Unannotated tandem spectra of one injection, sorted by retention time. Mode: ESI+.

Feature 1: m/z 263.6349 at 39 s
mass|norm. int.
84.0432|999
110.0706|962
227.1143|303
86.0949|211
199.1119|145
251.1475|99
228.1222|74
169.0627|63
112.0863|61
111.0736|56
166.0661|56
209.1049|53
255.1253|52
262.1042|52

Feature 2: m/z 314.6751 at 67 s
mass|norm. int.
120.0773|999
86.0971|945
110.0689|913
215.1400|881
84.0818|687
298.1500|644
159.0789|612
114.0669|601
216.1021|580
150.0693|559
116.0716|494
308.1770|451
187.0617|430
197.1319|430

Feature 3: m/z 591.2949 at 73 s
mass|norm. int.
591.2911|999
110.0713|323
223.1562|261
332.1508|242
460.2513|201
361.1906|195
333.1441|185
474.2514|163
424.7245|144
84.0456|136
143.0820|133
582.2913|125
236.0967|122
589.2755|119

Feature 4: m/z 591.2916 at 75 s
mass|norm. int.
591.2968|999
332.1467|518
223.1550|232
178.1331|230
251.1502|214
474.7511|140
138.0670|110
334.1472|104
110.0729|101
447.1842|101
235.1013|99
518.2405|99
479.2467|97
494.1438|85

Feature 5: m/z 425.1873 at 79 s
mass|norm. int.
425.1866|999
136.0755|354
343.6530|336
110.0682|166
235.0822|141
120.0814|128
190.0598|109
284.1470|106
193.0746|104
354.1797|104
197.1018|100
211.1413|92
390.2033|89
217.0724|85

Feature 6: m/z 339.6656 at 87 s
mass|norm. int.
190.0628|999
235.0771|770
322.1206|716
244.1238|601
294.1187|428
110.0698|422
147.0790|388
84.0790|383
217.0747|378
304.1078|333
165.0779|313
86.0940|308
227.1102|293
289.1053|199

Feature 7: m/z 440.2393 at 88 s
mass|norm. int.
155.0810|999
411.7296|399
127.0867|366
86.0955|205
171.0763|197
129.1006|166
272.1634|158
440.2446|158
282.1295|150
124.0720|142
231.1022|134
175.1200|128
120.0845|112
365.1584|112

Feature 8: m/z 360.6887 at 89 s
mass|norm. int.
116.0724|999
333.0501|736
360.6894|634
110.0719|467
86.0928|254
129.1042|248
289.1544|239
335.0877|206
334.0522|168
209.0116|165
117.0610|155
237.1350|150
171.0773|147
156.0773|144

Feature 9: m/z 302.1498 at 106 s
mass|norm. int.
302.1457|999
86.0949|430
205.0959|303
188.0669|262
170.0599|145
124.0895|121
217.0482|111
114.1026|108
164.0800|108
202.1076|108
186.9987|104
292.1370|104
291.0802|98
84.0431|94

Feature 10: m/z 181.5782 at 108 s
mass|norm. int.
153.1390|999
170.0696|213
122.0422|179
90.9468|155
158.9216|130
115.9993|102
113.9594|90
119.0887|90
126.1076|90
107.0475|87
97.0711|80
130.9756|80
141.0570|80
112.0738|77

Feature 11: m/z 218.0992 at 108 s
mass|norm. int.
161.0646|999
113.0357|706
122.0414|646
170.0696|529
207.0533|454
115.0751|388
189.0426|274
161.0071|161
98.0664|158
84.9639|154
179.0566|148
146.9946|142
153.0151|135
187.0089|126

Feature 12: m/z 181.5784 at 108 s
mass|norm. int.
153.1382|999
122.0428|565
147.0098|552
123.0904|298
125.0770|242
161.0620|217
131.9761|211
166.1086|192
121.0931|186
155.1222|180
139.9616|174
109.0800|167
117.9561|149
158.9080|149

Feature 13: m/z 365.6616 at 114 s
mass|norm. int.
136.0728|999
145.0614|419
156.1397|332
303.0665|308
345.0767|292
285.1395|284
237.0635|229
244.1773|197
137.0987|182
120.0825|170
219.1174|158
164.0703|150
182.0823|150
258.8598|150

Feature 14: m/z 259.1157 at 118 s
mass|norm. int.
259.1147|999
84.0791|134
129.0998|106
147.1138|96
86.0954|74
214.1329|71
130.0849|65
170.0595|60
213.1648|49
189.0435|46
107.0490|43
186.1311|43
146.0604|42
128.0784|35

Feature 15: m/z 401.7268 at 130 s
mass|norm. int.
244.1297|999
84.0800|325
147.0762|273
299.2086|233
227.1036|154
136.0753|152
129.1017|140
245.1319|122
396.2606|117
130.0488|96
261.1237|94
281.1973|77
233.1283|66
183.1492|58

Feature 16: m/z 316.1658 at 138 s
mass|norm. int.
272.1350|999
229.1547|473
188.0948|246
104.0519|234
86.0952|189
200.1511|165
112.0857|128
227.1143|122
213.0881|121
183.1243|113
273.1386|111
255.1108|83
292.1620|71
129.1022|64

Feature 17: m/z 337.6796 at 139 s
mass|norm. int.
244.1293|999
143.1177|752
147.0761|279
233.1283|243
130.0490|192
136.0759|167
171.1127|157
245.1333|145
227.1026|114
261.1244|106
84.0439|83
144.1195|72
120.0805|47
86.0949|38

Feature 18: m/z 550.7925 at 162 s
mass|norm. int.
230.1140|999
136.0755|278
365.2189|180
155.0816|164
235.1442|160
337.2234|128
217.1339|125
231.1169|113
213.0875|93
183.1494|92
263.1402|87
245.1292|85
127.0856|55
120.0800|49

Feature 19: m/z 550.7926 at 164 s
mass|norm. int.
230.1140|999
136.0753|297
365.2177|233
235.1433|179
155.0816|171
337.2234|144
217.1333|139
263.1391|126
213.0868|109
231.1162|102
183.1489|99
86.0958|87
245.1269|82
133.0600|61

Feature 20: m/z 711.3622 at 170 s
mass|norm. int.
428.2171|999
86.0939|880
708.4620|541
120.0807|495
673.3388|478
183.1495|424
331.1602|420
181.0985|406
189.0876|363
229.1559|346
601.3318|322
136.0757|296
600.8374|290
278.1507|287

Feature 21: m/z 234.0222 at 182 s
mass|norm. int.
234.0242|999
105.0315|343
217.1097|216
106.0382|110
145.0953|96
135.0807|86
199.1052|82
211.0255|72
154.0343|62
183.0139|51

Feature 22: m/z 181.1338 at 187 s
mass|norm. int.
181.1351|999
153.1363|290
168.0700|105
83.0867|86
97.0748|86
136.0923|86
160.9662|86
154.1601|78
115.0455|75
138.0591|70
112.0755|64
136.9529|62
131.0616|56
133.0796|54

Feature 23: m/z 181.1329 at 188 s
mass|norm. int.
181.1349|999
111.0895|200
93.0504|110
124.1036|87
139.0749|87
153.1335|82
155.1173|76
147.9728|56
78.0340|54
138.0765|51
149.0736|51
148.9709|37

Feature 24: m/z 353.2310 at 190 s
mass|norm. int.
353.2286|999
105.0670|168
341.1056|133
136.0765|129
179.1745|129
149.0811|125
232.0316|121
155.0673|118
287.1154|118
173.1315|114
211.1428|114
329.0684|114
311.0759|110
102.0541|102

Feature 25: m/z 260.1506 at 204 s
mass|norm. int.
113.0589|999
114.0612|131
204.1106|117
156.0406|92
219.1138|83
188.1412|65
137.0622|63
117.0934|61
163.1005|61
241.0867|59
170.1083|54
217.1087|47
114.9497|43
201.0213|38

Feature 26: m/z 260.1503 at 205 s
mass|norm. int.
113.0598|999
120.0830|288
155.0835|155
121.1011|146
249.0999|141
216.1405|137
166.0346|122
208.0870|113
218.0812|113
169.0558|108
171.1154|99
121.9808|90
226.0315|90
113.1274|52

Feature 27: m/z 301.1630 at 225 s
mass|norm. int.
113.0602|999
119.0614|134
97.9906|115
192.0555|103
301.1672|100
113.0358|96
239.0601|92
200.9890|50

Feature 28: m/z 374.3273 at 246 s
mass|norm. int.
255.2334|999
374.3304|613
256.2379|215
358.2780|119
357.2759|84
159.1140|73
109.0978|72
81.0664|57
163.1161|54
97.1046|53
211.0676|52
132.0904|50
321.1050|50
296.9700|44

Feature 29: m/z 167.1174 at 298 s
mass|norm. int.
84.9605|999
139.1254|229
120.0784|209
102.9650|130
144.9914|126
154.0616|118
136.0576|111
121.0601|107
139.0801|103
153.0443|103
94.0298|95
141.1053|95
143.9940|75
152.9303|55

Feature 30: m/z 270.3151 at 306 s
mass|norm. int.
270.3175|999
86.0948|220
211.1466|186
107.9670|131
123.1127|114
254.2651|114
231.1490|93
80.9480|86
109.0983|83
193.0163|83
250.9352|65
136.0073|62

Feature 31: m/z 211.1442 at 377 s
mass|norm. int.
211.1458|999
86.0942|133
183.1508|118
154.0756|116
99.0647|49
98.0566|46
114.0904|41
140.1381|41
151.1106|38
154.9401|38
148.1116|35
91.9586|27

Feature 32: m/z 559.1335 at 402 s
mass|norm. int.
559.1327|999
373.0954|211
227.0275|187
357.0654|184
225.0417|171
355.0686|162
358.0634|162
301.2123|147
287.0115|144
320.7910|132
371.1049|87
233.1236|81
301.0654|81
356.0433|72

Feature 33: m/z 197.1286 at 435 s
mass|norm. int.
197.1298|999
113.0712|123
154.0793|123
169.1303|93
115.0718|85
100.0709|83
180.1475|83
84.0788|63
175.9720|63
141.1376|55
185.0751|53
128.1069|40
81.0702|35

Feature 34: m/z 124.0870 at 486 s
mass|norm. int.
124.0864|999
107.0595|48

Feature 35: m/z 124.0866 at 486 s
mass|norm. int.
124.0864|999
123.0906|188
124.0412|117
124.1087|74

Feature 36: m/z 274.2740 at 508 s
mass|norm. int.
274.2764|999
118.0783|147
267.8685|122
231.1341|118
107.9678|102
87.0985|94
88.0681|90
107.0874|90
216.0761|86
241.0981|77
234.1304|69
269.9192|45

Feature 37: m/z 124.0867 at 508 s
mass|norm. int.
124.0872|999
108.0457|44

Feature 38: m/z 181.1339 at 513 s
mass|norm. int.
181.1354|999
153.1360|398
154.1429|165
138.0851|83
84.0742|81
148.9775|63
155.9668|54
101.0940|44
121.0956|44
163.0329|44
171.9797|39
138.0647|37
113.0735|35

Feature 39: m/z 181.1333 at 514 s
mass|norm. int.
181.1362|999
153.1406|221
111.0923|151
158.9714|135
128.0047|104
165.0898|82
138.0659|79
135.9681|72
139.9227|66
155.1227|66
124.0882|63
154.1420|57
84.0788|54
110.0727|41

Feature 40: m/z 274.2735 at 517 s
mass|norm. int.
274.2772|999
269.8929|103
257.2723|70
115.9668|65
243.1320|62
201.1633|59
153.1123|51
256.2635|49
239.0001|43
269.9695|30

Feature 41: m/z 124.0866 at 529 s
mass|norm. int.
124.0866|999
85.0361|49

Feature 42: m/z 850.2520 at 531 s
mass|norm. int.
371.0991|999
355.0718|799
299.0613|772
445.1215|528
285.0083|519
225.0430|498
356.0703|348
372.0996|341
359.0281|336
223.0651|317
429.0856|274
297.0802|225
446.1203|188
373.0948|182

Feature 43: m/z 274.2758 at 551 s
mass|norm. int.
274.2779|999
216.0807|126
88.0762|93
215.1333|93
233.1210|70
237.2233|65
175.1317|43
232.1120|40
130.0819|35

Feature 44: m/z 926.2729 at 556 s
mass|norm. int.
922.0070|999
371.1008|546
355.0712|440
923.0131|438
445.1210|302
285.0108|264
299.0609|262
225.0425|248
359.0283|236
372.1006|217
429.0860|179
223.0655|170
373.1015|166
446.1195|133

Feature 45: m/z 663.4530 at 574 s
mass|norm. int.
439.2058|999
663.4607|882
607.3907|659
327.0795|394
251.0497|375
495.2639|333
608.3758|217
383.1484|152
384.1444|152
552.3276|149
328.0781|145
497.2455|126
551.3179|120
552.2560|116

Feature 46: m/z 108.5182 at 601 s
mass|norm. int.
96.0093|999
87.0041|545
97.0097|390
106.0145|260
107.0126|77
98.0136|58
95.0137|57
86.0049|43
104.0177|43
88.0051|40
78.0137|38
89.9331|34
100.0112|34

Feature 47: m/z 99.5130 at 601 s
mass|norm. int.
97.0092|999
88.0043|367
98.0069|147
78.9987|95
89.0021|79
87.0046|78
96.0093|69
94.0011|54

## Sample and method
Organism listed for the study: Homo sapiens
Mass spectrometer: maXis
Study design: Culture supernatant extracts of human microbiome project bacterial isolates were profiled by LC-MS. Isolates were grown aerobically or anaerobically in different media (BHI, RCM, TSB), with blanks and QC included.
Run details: medium: reinforced clostridial medium; material: culture supernatant; setting: anaerobic; extract: SPE, 100% methanol elution; strain: Coprobacillus sp. D6 (29 1); method: C18 reverse phase, positive ESI, maXis Impact HD
Data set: HMP cultures full set
Keywords: bacteria, cultures, gut
